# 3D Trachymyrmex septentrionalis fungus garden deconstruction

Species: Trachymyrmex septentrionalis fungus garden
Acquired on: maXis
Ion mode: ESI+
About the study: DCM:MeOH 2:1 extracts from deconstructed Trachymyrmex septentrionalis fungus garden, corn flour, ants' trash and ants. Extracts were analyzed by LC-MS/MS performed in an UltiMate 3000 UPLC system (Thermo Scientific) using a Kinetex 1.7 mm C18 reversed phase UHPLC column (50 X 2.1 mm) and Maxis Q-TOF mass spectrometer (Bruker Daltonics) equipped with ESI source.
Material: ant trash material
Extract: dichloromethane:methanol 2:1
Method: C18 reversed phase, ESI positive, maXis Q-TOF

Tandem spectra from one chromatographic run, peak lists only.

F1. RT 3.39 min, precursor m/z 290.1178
202.108 ... 7
214.074 ... 2
233.047 ... 22
234.054 ... 4
235.044 ... 2
236.056 ... 100
237.062 ... 3
242.054 ... 42
243.058 ... 10
254.061 ... 2
262.085 ... 24
271.090 ... 27
282.097 ... 5
290.117 ... 23

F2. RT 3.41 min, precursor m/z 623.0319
331.953 ... 11
393.969 ... 21
413.977 ... 14
415.971 ... 13
431.233 ... 12
449.243 ... 26
455.987 ... 20
475.993 ... 19
477.990 ... 37
540.005 ... 97
558.016 ... 33
576.343 ... 12
594.353 ... 12
623.031 ... 100

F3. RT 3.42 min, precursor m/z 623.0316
331.954 ... 11
393.969 ... 19
413.977 ... 12
415.974 ... 12
449.242 ... 24
455.988 ... 17
475.994 ... 19
477.990 ... 33
540.006 ... 92
541.009 ... 12
558.016 ... 32
576.342 ... 10
594.355 ... 13
623.032 ... 100

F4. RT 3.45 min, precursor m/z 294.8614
102.093 ... 21
123.117 ... 23
143.096 ... 10
145.051 ... 18
146.117 ... 7
202.107 ... 100
203.111 ... 9
216.123 ... 49
228.123 ... 8
236.056 ... 20
237.065 ... 7
245.150 ... 17
293.125 ... 33
293.175 ... 13

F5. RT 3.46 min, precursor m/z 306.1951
96.082 ... 42
100.114 ... 11
132.102 ... 12
146.119 ... 72
189.100 ... 12
202.111 ... 16
226.088 ... 16
238.125 ... 12
266.118 ... 100
267.122 ... 23
280.134 ... 24
281.141 ... 12
284.126 ... 26
292.170 ... 11

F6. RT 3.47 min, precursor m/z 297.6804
100.115 ... 28
102.094 ... 42
116.111 ... 13
123.119 ... 52
145.052 ... 33
146.118 ... 21
159.068 ... 20
200.142 ... 11
202.107 ... 100
203.113 ... 17
216.123 ... 37
217.126 ... 16
245.147 ... 10
295.185 ... 23

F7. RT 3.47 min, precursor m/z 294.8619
102.094 ... 19
123.118 ... 23
143.096 ... 6
145.051 ... 15
159.066 ... 14
162.072 ... 5
202.108 ... 100
203.110 ... 11
216.124 ... 31
227.140 ... 5
236.055 ... 11
245.149 ... 14
293.127 ... 34
293.175 ... 8

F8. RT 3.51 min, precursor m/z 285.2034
101.027 ... 4
102.094 ... 7
105.069 ... 3
123.119 ... 9
145.051 ... 24
165.015 ... 3
184.093 ... 3
184.133 ... 7
202.107 ... 56
203.111 ... 4
216.105 ... 18
228.122 ... 3
245.152 ... 3
285.204 ... 100

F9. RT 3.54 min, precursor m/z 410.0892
213.054 ... 39
214.063 ... 19
241.053 ... 13
245.025 ... 20
270.022 ... 48
271.012 ... 14
271.041 ... 45
273.021 ... 87
275.036 ... 15
289.017 ... 36
314.048 ... 19
332.058 ... 13
360.053 ... 100
361.055 ... 14

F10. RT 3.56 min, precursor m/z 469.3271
102.094 ... 100
123.117 ... 21
184.173 ... 9
203.107 ... 9
258.028 ... 9
268.098 ... 16
286.165 ... 14
287.164 ... 9
297.050 ... 7
356.066 ... 17
358.065 ... 14
399.061 ... 10
417.085 ... 9
469.329 ... 60

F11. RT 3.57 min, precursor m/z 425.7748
123.120 ... 13
166.158 ... 5
202.106 ... 30
203.114 ... 4
204.064 ... 9
222.040 ... 8
228.122 ... 4
245.036 ... 3
245.148 ... 4
250.072 ... 100
251.076 ... 5
284.184 ... 5
285.179 ... 4
388.077 ... 3

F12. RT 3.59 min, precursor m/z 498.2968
178.122 ... 4
202.108 ... 8
206.153 ... 9
216.123 ... 5
391.203 ... 7
410.216 ... 4
413.209 ... 7
449.242 ... 100
450.249 ... 31
451.252 ... 5
467.254 ... 85
468.256 ... 30
469.262 ... 9
498.296 ... 54

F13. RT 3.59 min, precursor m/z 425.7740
123.120 ... 31
184.137 ... 20
202.109 ... 100
222.044 ... 22
228.123 ... 14
233.113 ... 9
245.147 ... 17
250.071 ... 82
284.187 ... 15
285.184 ... 20
309.087 ... 25
324.224 ... 9
325.214 ... 11
425.779 ... 17

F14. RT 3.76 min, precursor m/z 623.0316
289.943 ... 7
331.954 ... 12
351.961 ... 10
393.971 ... 24
413.977 ... 16
415.972 ... 16
455.987 ... 21
457.983 ... 7
475.994 ... 23
477.989 ... 38
540.006 ... 100
541.010 ... 11
558.017 ... 35
623.032 ... 96

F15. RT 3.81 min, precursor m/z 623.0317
331.954 ... 12
351.962 ... 8
353.956 ... 5
393.971 ... 24
413.978 ... 14
415.972 ... 13
455.987 ... 18
457.984 ... 7
475.993 ... 21
477.990 ... 35
540.006 ... 100
541.010 ... 12
558.017 ... 31
623.032 ... 86

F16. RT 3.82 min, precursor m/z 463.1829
165.047 ... 8
166.169 ... 8
176.073 ... 7
202.107 ... 14
234.119 ... 13
257.077 ... 8
265.065 ... 8
280.093 ... 8
307.042 ... 7
340.124 ... 7
345.089 ... 10
448.159 ... 18
461.305 ... 71
463.182 ... 100

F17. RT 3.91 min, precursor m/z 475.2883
217.102 ... 2
261.131 ... 2
275.110 ... 79
276.113 ... 11
383.199 ... 2
417.284 ... 3
439.266 ... 16
440.270 ... 3
457.276 ... 53
458.279 ... 12
459.281 ... 4
475.287 ... 100

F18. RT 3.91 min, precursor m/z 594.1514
111.030 ... 4
159.066 ... 4
178.053 ... 5
217.049 ... 9
231.077 ... 63
232.085 ... 7
245.042 ... 4
302.192 ... 4
334.191 ... 4
336.088 ... 22
364.082 ... 100
365.081 ... 25
592.129 ... 4
592.276 ... 5

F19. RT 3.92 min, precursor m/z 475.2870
217.106 ... 2
275.111 ... 100
276.114 ... 10
399.273 ... 3
417.282 ... 3
439.266 ... 20
440.271 ... 6
457.276 ... 53
458.280 ... 11
459.281 ... 3
475.288 ... 82

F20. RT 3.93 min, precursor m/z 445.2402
95.052 ... 7
161.095 ... 6
202.109 ... 24
216.120 ... 6
231.083 ... 55
232.089 ... 15
279.078 ... 7
284.186 ... 6
285.186 ... 6
322.083 ... 6
387.233 ... 6
427.228 ... 15
429.236 ... 6
445.240 ... 100

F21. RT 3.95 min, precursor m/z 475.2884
211.115 ... 2
217.100 ... 3
261.134 ... 4
275.111 ... 79
276.119 ... 9
277.118 ... 3
399.266 ... 3
401.229 ... 3
417.282 ... 4
439.269 ... 13
440.264 ... 4
457.276 ... 40
458.284 ... 9
475.288 ... 100

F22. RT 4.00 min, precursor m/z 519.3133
177.055 ... 3
254.049 ... 5
261.134 ... 3
305.154 ... 4
319.137 ... 70
320.136 ... 10
443.298 ... 3
461.309 ... 7
483.297 ... 15
484.298 ... 5
501.301 ... 37
502.306 ... 9
516.309 ... 3
519.314 ... 100

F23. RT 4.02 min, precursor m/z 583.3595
123.118 ... 19
159.065 ... 11
184.073 ... 23
202.109 ... 11
213.123 ... 36
216.123 ... 100
217.125 ... 12
232.100 ... 15
234.113 ... 15
242.143 ... 9
369.241 ... 31
370.240 ... 8
558.016 ... 10
583.363 ... 26

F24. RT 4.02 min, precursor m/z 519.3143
183.078 ... 10
203.113 ... 8
209.167 ... 11
215.072 ... 10
244.032 ... 9
255.061 ... 11
289.133 ... 8
319.134 ... 81
320.137 ... 11
353.090 ... 9
457.993 ... 9
501.303 ... 39
517.296 ... 16
519.313 ... 100

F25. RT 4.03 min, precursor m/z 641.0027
146.063 ... 21
171.115 ... 19
177.056 ... 26
179.036 ... 23
231.091 ... 20
239.082 ... 21
346.170 ... 25
479.989 ... 31
546.223 ... 35
602.024 ... 100
622.027 ... 56
637.410 ... 44
638.408 ... 60
639.401 ... 21

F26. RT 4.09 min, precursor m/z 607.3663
177.053 ... 2
261.113 ... 2
311.185 ... 3
365.105 ... 2
407.191 ... 11
408.184 ... 3
409.190 ... 2
456.045 ... 2
549.363 ... 5
571.340 ... 8
572.351 ... 3
589.357 ... 27
590.361 ... 12
607.366 ... 100

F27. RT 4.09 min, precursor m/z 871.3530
166.043 ... 6
177.048 ... 11
178.061 ... 7
202.033 ... 8
207.070 ... 6
249.114 ... 6
255.056 ... 7
325.116 ... 9
425.027 ... 7
453.095 ... 7
622.033 ... 7
739.162 ... 7
869.349 ... 8
871.364 ... 100

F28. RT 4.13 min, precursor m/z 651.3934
167.073 ... 3
201.053 ... 3
231.068 ... 3
241.089 ... 3
268.098 ... 10
269.098 ... 3
320.066 ... 5
451.214 ... 14
615.361 ... 4
616.379 ... 5
633.381 ... 19
634.374 ... 7
634.404 ... 7
651.392 ... 100

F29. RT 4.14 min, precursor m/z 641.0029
147.036 ... 8
165.130 ... 9
177.052 ... 18
203.132 ... 9
216.125 ... 11
233.146 ... 9
339.062 ... 10
373.139 ... 10
400.288 ... 9
446.078 ... 9
549.030 ... 10
602.023 ... 100
602.992 ... 9
603.032 ... 19

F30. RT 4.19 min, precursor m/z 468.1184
133.098 ... 10
156.081 ... 9
163.148 ... 9
173.094 ... 8
190.053 ... 9
229.123 ... 12
247.100 ... 9
282.168 ... 10
321.032 ... 10
332.062 ... 15
359.067 ... 17
360.074 ... 13
450.103 ... 12
468.118 ... 100

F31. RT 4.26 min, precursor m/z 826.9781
209.116 ... 26
217.134 ... 16
223.108 ... 13
226.120 ... 12
245.129 ... 15
311.171 ... 25
313.184 ... 13
320.160 ... 100
321.163 ... 28
523.287 ... 12
644.018 ... 26
725.457 ... 13
810.505 ... 36
811.510 ... 18

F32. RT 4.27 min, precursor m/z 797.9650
185.130 ... 5
213.119 ... 6
226.119 ... 13
263.139 ... 100
264.140 ... 14
311.171 ... 27
312.172 ... 6
313.187 ... 9
426.268 ... 7
523.286 ... 9
594.361 ... 8
612.375 ... 5
725.453 ... 14
726.448 ... 6

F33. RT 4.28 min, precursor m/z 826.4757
223.108 ... 8
226.126 ... 10
311.172 ... 21
312.165 ... 8
313.192 ... 9
320.159 ... 100
321.168 ... 16
424.990 ... 13
523.286 ... 17
580.350 ... 8
594.356 ... 13
644.004 ... 16
810.507 ... 37
811.519 ... 14

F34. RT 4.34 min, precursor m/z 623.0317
289.942 ... 6
331.953 ... 8
351.960 ... 8
393.969 ... 19
413.977 ... 12
415.974 ... 14
455.987 ... 18
457.984 ... 5
475.992 ... 22
477.988 ... 36
540.006 ... 95
541.011 ... 13
558.017 ... 27
623.032 ... 100

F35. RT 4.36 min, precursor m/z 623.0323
289.944 ... 7
331.953 ... 14
351.960 ... 9
393.970 ... 22
413.977 ... 13
415.973 ... 13
455.987 ... 21
457.983 ... 6
475.994 ... 24
477.989 ... 38
540.006 ... 100
541.008 ... 10
558.017 ... 31
623.032 ... 100

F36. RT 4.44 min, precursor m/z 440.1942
145.004 ... 10
145.030 ... 32
146.030 ... 8
161.132 ... 9
177.056 ... 100
210.094 ... 8
225.126 ... 9
285.186 ... 8
308.061 ... 15
309.184 ... 16
325.111 ... 11
326.114 ... 10
351.091 ... 10
422.147 ... 9

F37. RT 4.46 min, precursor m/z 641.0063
177.057 ... 24
216.129 ... 9
251.098 ... 12
261.125 ... 11
268.098 ... 12
269.100 ... 29
296.090 ... 14
297.090 ... 13
410.171 ... 13
463.170 ... 15
562.007 ... 9
602.023 ... 100
603.030 ... 15
641.002 ... 15

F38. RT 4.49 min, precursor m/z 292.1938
99.046 ... 16
102.095 ... 34
119.087 ... 9
123.116 ... 41
133.101 ... 10
145.051 ... 37
159.069 ... 18
193.134 ... 10
202.108 ... 100
203.111 ... 20
216.122 ... 32
225.115 ... 10
227.138 ... 17
245.155 ... 21

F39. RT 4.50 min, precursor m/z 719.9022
145.063 ... 22
184.074 ... 18
240.171 ... 8
244.091 ... 12
258.182 ... 100
259.185 ... 8
271.107 ... 14
289.110 ... 15
405.250 ... 40
492.277 ... 41
493.281 ... 10
544.209 ... 11
605.367 ... 21
606.379 ... 11

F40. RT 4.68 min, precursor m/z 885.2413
169.050 ... 3
177.054 ... 9
199.036 ... 8
259.058 ... 4
329.091 ... 5
343.079 ... 38
344.078 ... 4
353.225 ... 3
385.089 ... 8
396.270 ... 3
579.151 ... 15
580.147 ... 6
597.164 ... 7
885.239 ... 100

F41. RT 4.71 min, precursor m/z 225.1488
122.108 ... 3
123.081 ... 3
149.099 ... 8
150.068 ... 3
163.106 ... 4
164.122 ... 3
165.125 ... 3
168.078 ... 5
171.069 ... 3
177.090 ... 12
195.103 ... 21
196.102 ... 4
210.125 ... 17
225.148 ... 100

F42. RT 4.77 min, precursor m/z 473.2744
107.085 ... 2
123.117 ... 3
145.106 ... 2
166.048 ... 4
173.137 ... 2
217.105 ... 7
275.110 ... 89
276.114 ... 11
277.119 ... 2
327.223 ... 2
415.265 ... 5
455.261 ... 6
471.256 ... 4
473.271 ... 100

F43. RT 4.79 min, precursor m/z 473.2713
109.106 ... 4
111.081 ... 5
119.051 ... 5
125.060 ... 4
185.102 ... 4
217.103 ... 7
219.142 ... 4
242.131 ... 4
275.110 ... 79
276.113 ... 5
415.263 ... 5
455.263 ... 7
471.257 ... 4
473.273 ... 100

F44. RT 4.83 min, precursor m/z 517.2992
102.097 ... 7
111.081 ... 7
123.115 ... 9
177.055 ... 6
177.176 ... 6
235.138 ... 6
261.132 ... 11
319.136 ... 75
320.105 ... 8
320.134 ... 8
321.132 ... 10
461.288 ... 8
515.285 ... 30
517.296 ... 100

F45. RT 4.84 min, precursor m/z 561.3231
101.043 ... 2
189.074 ... 2
208.127 ... 2
228.169 ... 3
246.182 ... 2
305.159 ... 4
363.162 ... 43
364.163 ... 8
503.324 ... 6
504.323 ... 2
505.336 ... 2
543.325 ... 2
559.309 ... 10
561.325 ... 100

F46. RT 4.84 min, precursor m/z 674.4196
126.028 ... 2
185.098 ... 100
186.105 ... 19
187.099 ... 4
228.081 ... 3
229.087 ... 9
230.095 ... 22
231.095 ... 2
612.417 ... 3
630.427 ... 17
631.433 ... 6
674.417 ... 8

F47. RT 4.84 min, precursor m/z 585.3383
115.041 ... 4
123.117 ... 25
145.050 ... 7
159.063 ... 6
202.108 ... 27
216.089 ... 4
216.123 ... 100
217.130 ... 13
242.136 ... 11
324.217 ... 17
371.217 ... 34
372.224 ... 13
558.024 ... 6
585.335 ... 13

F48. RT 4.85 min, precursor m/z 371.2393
102.094 ... 21
123.115 ... 21
136.061 ... 35
145.049 ... 9
187.063 ... 10
202.108 ... 19
219.173 ... 15
223.060 ... 7
292.989 ... 6
303.196 ... 9
353.229 ... 29
354.226 ... 14
362.262 ... 12
371.238 ... 100

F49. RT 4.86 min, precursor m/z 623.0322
289.942 ... 6
331.953 ... 11
351.960 ... 10
393.970 ... 24
413.976 ... 16
415.973 ... 17
455.987 ... 21
457.984 ... 7
475.994 ... 24
477.988 ... 37
540.006 ... 100
541.008 ... 13
558.015 ... 32
623.032 ... 93

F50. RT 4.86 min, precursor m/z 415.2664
217.104 ... 2
231.084 ... 17
357.258 ... 3
397.255 ... 100
398.259 ... 20
399.260 ... 2
415.266 ... 70

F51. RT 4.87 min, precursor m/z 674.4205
127.031 ... 3
167.087 ... 3
185.099 ... 100
186.106 ... 16
212.084 ... 3
228.077 ... 3
229.089 ... 7
230.096 ... 18
232.094 ... 3
349.195 ... 4
602.023 ... 4
630.422 ... 11
631.432 ... 5
674.420 ... 6

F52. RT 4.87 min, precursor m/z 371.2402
102.096 ... 3
125.995 ... 2
145.098 ... 4
159.065 ... 3
178.050 ... 2
187.057 ... 12
202.108 ... 2
219.173 ... 4
247.935 ... 2
313.235 ... 5
353.230 ... 38
354.231 ... 10
362.270 ... 2
371.239 ... 100

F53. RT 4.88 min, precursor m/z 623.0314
289.944 ... 8
331.954 ... 12
351.960 ... 10
353.957 ... 7
393.971 ... 25
413.976 ... 16
415.972 ... 15
455.986 ... 22
475.993 ... 25
477.990 ... 38
540.006 ... 100
541.009 ... 13
558.018 ... 35
623.032 ... 88

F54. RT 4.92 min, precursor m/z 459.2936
145.105 ... 5
173.094 ... 8
209.132 ... 5
215.141 ... 5
217.108 ... 5
241.087 ... 4
275.111 ... 97
276.109 ... 10
287.203 ... 5
383.265 ... 5
441.282 ... 100
442.286 ... 20
443.284 ... 7
459.291 ... 71

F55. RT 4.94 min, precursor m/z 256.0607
158.062 ... 25
159.061 ... 4
162.023 ... 8
172.076 ... 5
173.057 ... 3
183.079 ... 4
186.051 ... 7
200.069 ... 8
210.058 ... 7
212.074 ... 18
228.066 ... 100
229.072 ... 23
254.047 ... 7
256.060 ... 37

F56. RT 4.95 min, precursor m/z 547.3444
224.038 ... 12
252.036 ... 2
305.156 ... 4
363.162 ... 59
364.170 ... 9
471.326 ... 3
489.344 ... 4
490.345 ... 1
529.334 ... 62
530.337 ... 20
531.333 ... 2
547.345 ... 100

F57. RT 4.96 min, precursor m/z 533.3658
125.003 ... 3
159.031 ... 3
183.096 ... 3
184.073 ... 5
185.031 ... 3
212.072 ... 2
243.111 ... 2
272.120 ... 3
291.146 ... 3
335.099 ... 4
366.183 ... 3
385.303 ... 2
531.256 ... 12
533.364 ... 100

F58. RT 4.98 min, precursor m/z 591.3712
349.179 ... 2
407.190 ... 18
408.194 ... 4
428.090 ... 1
515.357 ... 3
533.361 ... 4
534.373 ... 1
543.085 ... 1
573.361 ... 36
574.361 ... 10
575.362 ... 3
589.341 ... 1
591.369 ... 100

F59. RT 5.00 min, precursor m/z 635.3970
103.046 ... 1
393.210 ... 1
451.216 ... 8
452.215 ... 2
532.346 ... 1
559.381 ... 2
577.393 ... 4
578.408 ... 1
617.387 ... 23
618.389 ... 10
619.396 ... 1
635.397 ... 100

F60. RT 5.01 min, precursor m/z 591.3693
349.182 ... 2
407.189 ... 15
408.188 ... 3
428.099 ... 1
515.350 ... 2
533.365 ... 4
534.371 ... 2
543.095 ... 2
573.357 ... 34
574.364 ... 9
575.365 ... 2
589.350 ... 1
591.371 ... 100

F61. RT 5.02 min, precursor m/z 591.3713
349.186 ... 2
407.189 ... 22
408.192 ... 4
515.350 ... 3
516.362 ... 1
533.374 ... 3
534.371 ... 1
573.360 ... 38
574.366 ... 10
575.364 ... 2
591.371 ... 100

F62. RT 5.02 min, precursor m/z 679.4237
177.118 ... 1
251.093 ... 1
257.115 ... 1
495.242 ... 6
589.364 ... 1
603.410 ... 2
621.411 ... 2
622.030 ... 1
622.409 ... 1
661.411 ... 20
662.417 ... 4
663.421 ... 1
677.416 ... 1
679.424 ... 100

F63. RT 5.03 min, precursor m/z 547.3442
305.159 ... 7
363.083 ... 5
363.161 ... 66
364.156 ... 8
381.197 ... 4
413.075 ... 4
489.334 ... 4
510.745 ... 4
529.329 ... 53
530.340 ... 12
531.362 ... 5
545.263 ... 5
545.330 ... 5
547.347 ... 100

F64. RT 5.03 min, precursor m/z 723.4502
276.102 ... 1
277.214 ... 1
539.275 ... 3
540.272 ... 1
622.027 ... 1
647.431 ... 1
665.452 ... 2
666.446 ... 1
705.438 ... 9
706.449 ... 2
707.448 ... 1
723.450 ... 100

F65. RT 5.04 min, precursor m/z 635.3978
393.212 ... 1
451.213 ... 10
452.214 ... 2
559.380 ... 1
577.393 ... 3
578.400 ... 1
617.387 ... 27
618.392 ... 6
619.396 ... 2
635.398 ... 100

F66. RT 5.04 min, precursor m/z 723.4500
161.133 ... 2
244.074 ... 1
252.225 ... 1
276.104 ... 2
277.218 ... 2
278.113 ... 1
370.066 ... 1
539.260 ... 4
602.031 ... 1
622.019 ... 2
665.448 ... 2
705.435 ... 12
706.442 ... 2
723.451 ... 100

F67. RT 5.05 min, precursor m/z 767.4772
177.115 ... 1
238.122 ... 1
283.013 ... 1
352.913 ... 1
583.285 ... 1
602.040 ... 1
622.007 ... 1
701.434 ... 1
709.488 ... 2
749.463 ... 7
750.465 ... 2
751.461 ... 2
765.373 ... 1
767.477 ... 100

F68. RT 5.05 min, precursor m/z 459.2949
123.118 ... 6
135.120 ... 8
162.143 ... 9
163.112 ... 7
199.110 ... 7
215.143 ... 8
275.109 ... 100
276.113 ... 19
280.181 ... 7
329.131 ... 8
362.268 ... 16
401.288 ... 6
441.289 ... 8
459.294 ... 87

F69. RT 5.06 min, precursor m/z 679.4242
103.042 ... 1
495.239 ... 5
496.232 ... 1
603.398 ... 1
621.425 ... 3
622.421 ... 1
661.414 ... 17
662.420 ... 5
663.418 ... 2
679.424 ... 100

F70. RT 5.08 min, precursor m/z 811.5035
104.111 ... 5
175.081 ... 3
191.094 ... 4
220.099 ... 4
253.087 ... 5
341.154 ... 3
361.116 ... 4
499.219 ... 4
505.175 ... 3
581.061 ... 3
601.979 ... 4
658.836 ... 4
745.435 ... 11
811.503 ... 100

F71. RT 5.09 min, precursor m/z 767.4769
133.088 ... 1
202.106 ... 1
583.285 ... 2
709.483 ... 2
710.480 ... 1
749.463 ... 6
750.481 ... 2
751.476 ... 1
767.476 ... 100

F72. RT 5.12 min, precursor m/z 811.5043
103.041 ... 6
106.053 ... 4
177.055 ... 4
237.134 ... 4
333.201 ... 18
334.194 ... 5
335.221 ... 11
379.197 ... 4
453.188 ... 12
499.318 ... 11
511.295 ... 5
793.485 ... 5
794.512 ... 5
811.506 ... 100

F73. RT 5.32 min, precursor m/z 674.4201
186.072 ... 9
187.072 ... 2
201.092 ... 15
202.099 ... 5
245.083 ... 100
246.089 ... 21
247.085 ... 6

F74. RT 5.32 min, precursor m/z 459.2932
133.100 ... 2
201.094 ... 2
217.102 ... 4
275.109 ... 100
276.115 ... 9
385.215 ... 6
386.217 ... 2
401.290 ... 6
441.282 ... 23
442.286 ... 5
459.291 ... 94

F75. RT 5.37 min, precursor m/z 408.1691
121.029 ... 22
149.061 ... 100
150.064 ... 9
167.071 ... 9
195.102 ... 6
217.084 ... 12
241.039 ... 6
259.049 ... 39
260.056 ... 3
279.090 ... 3
287.079 ... 19
297.101 ... 8
315.111 ... 43
316.114 ... 5

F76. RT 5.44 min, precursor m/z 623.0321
289.943 ... 7
331.953 ... 11
351.961 ... 10
393.970 ... 25
413.975 ... 14
415.973 ... 12
455.988 ... 19
457.982 ... 7
475.993 ... 19
477.988 ... 38
540.005 ... 98
541.007 ... 12
558.015 ... 31
623.031 ... 100

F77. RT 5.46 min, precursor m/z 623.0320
289.944 ... 7
331.953 ... 12
351.960 ... 8
393.970 ... 22
413.976 ... 14
415.972 ... 14
455.986 ... 19
457.983 ... 5
475.994 ... 23
477.990 ... 39
540.006 ... 98
541.008 ... 12
558.017 ... 32
623.031 ... 100

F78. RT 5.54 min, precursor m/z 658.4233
127.034 ... 13
185.099 ... 26
186.107 ... 59
187.110 ... 7
230.096 ... 100
231.098 ... 10
232.092 ... 4
519.335 ... 3
578.413 ... 20
579.415 ... 9
580.410 ... 3
614.436 ... 9
615.434 ... 5
622.405 ... 4

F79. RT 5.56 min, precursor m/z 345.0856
102.096 ... 2
163.034 ... 2
170.068 ... 2
216.125 ... 2
224.058 ... 4
247.092 ... 10
252.052 ... 5
275.081 ... 61
276.083 ... 13
277.095 ... 3
278.093 ... 2
303.076 ... 22
304.077 ... 7
345.086 ... 100

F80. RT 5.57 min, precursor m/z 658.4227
127.031 ... 8
185.099 ... 18
186.107 ... 66
187.109 ... 12
230.096 ... 100
231.097 ... 9
522.392 ... 6
560.398 ... 7
578.416 ... 15
579.411 ... 12
614.438 ... 10
615.445 ... 7
616.422 ... 5
622.407 ... 5

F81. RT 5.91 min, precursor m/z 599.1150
109.105 ... 1
155.013 ... 5
283.085 ... 1
339.287 ... 13
340.291 ... 5
493.088 ... 2
494.099 ... 3
495.102 ... 4
523.101 ... 1
539.096 ... 19
540.095 ... 6
541.100 ... 2
581.098 ... 2
599.114 ... 100

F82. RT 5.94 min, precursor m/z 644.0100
127.029 ... 10
185.098 ... 16
186.106 ... 67
187.109 ... 12
188.096 ... 16
192.064 ... 8
230.096 ... 100
231.094 ... 20
232.096 ... 11
333.200 ... 14
339.287 ... 22
340.285 ... 8
377.303 ... 6
644.002 ... 11

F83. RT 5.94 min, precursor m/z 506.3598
98.983 ... 4
104.109 ... 79
125.003 ... 13
173.133 ... 4
184.074 ... 100
185.045 ... 3
185.068 ... 4
186.084 ... 3
212.168 ... 3
229.121 ... 4
327.198 ... 4
489.359 ... 3
504.355 ... 4
506.363 ... 20

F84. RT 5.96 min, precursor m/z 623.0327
289.943 ... 6
331.952 ... 9
351.959 ... 7
393.970 ... 17
413.975 ... 11
415.973 ... 12
455.988 ... 16
457.983 ... 7
475.993 ... 20
477.989 ... 37
540.007 ... 90
541.011 ... 10
558.018 ... 33
623.033 ... 100

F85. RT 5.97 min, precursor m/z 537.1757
95.051 ... 13
240.043 ... 100
241.048 ... 25
272.068 ... 9
273.075 ... 14
301.073 ... 8
363.086 ... 8
373.070 ... 43
374.079 ... 12
391.084 ... 10
413.137 ... 8
441.133 ... 34
442.133 ... 9
487.137 ... 7

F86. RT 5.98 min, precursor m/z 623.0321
289.945 ... 6
331.954 ... 12
351.958 ... 9
393.971 ... 21
413.976 ... 12
415.973 ... 13
455.987 ... 22
457.984 ... 7
475.993 ... 22
477.989 ... 37
540.006 ... 100
541.009 ... 11
558.016 ... 36
623.032 ... 100

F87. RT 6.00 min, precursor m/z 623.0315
331.953 ... 12
351.958 ... 6
353.955 ... 6
393.971 ... 22
413.976 ... 16
415.972 ... 14
455.987 ... 17
457.981 ... 7
475.993 ... 23
477.989 ... 38
540.006 ... 100
541.009 ... 11
558.017 ... 30
623.031 ... 89

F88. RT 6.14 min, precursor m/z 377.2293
95.063 ... 15
112.089 ... 5
145.055 ... 6
163.094 ... 3
183.115 ... 3
202.109 ... 3
253.195 ... 3
275.179 ... 3
313.178 ... 21
314.178 ... 3
335.192 ... 5
345.203 ... 11
375.307 ... 3
377.228 ... 100

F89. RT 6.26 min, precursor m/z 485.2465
191.177 ... 26
192.049 ... 39
208.046 ... 21
247.054 ... 22
258.091 ... 18
265.060 ... 27
286.085 ... 15
293.057 ... 100
295.074 ... 32
325.216 ... 22
349.113 ... 14
410.212 ... 15
483.312 ... 21
485.254 ... 21

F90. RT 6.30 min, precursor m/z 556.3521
133.087 ... 17
134.045 ... 8
177.114 ... 11
188.104 ... 5
221.140 ... 8
283.169 ... 8
293.234 ... 4
317.213 ... 4
331.174 ... 5
375.193 ... 4
375.302 ... 6
377.325 ... 13
397.308 ... 5
556.351 ... 100

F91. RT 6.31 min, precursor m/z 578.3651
133.087 ... 31
155.097 ... 6
166.088 ... 5
177.113 ... 23
195.067 ... 4
217.194 ... 5
221.138 ... 8
283.176 ... 6
305.152 ... 5
501.265 ... 5
521.208 ... 16
527.183 ... 4
569.318 ... 5
578.366 ... 100
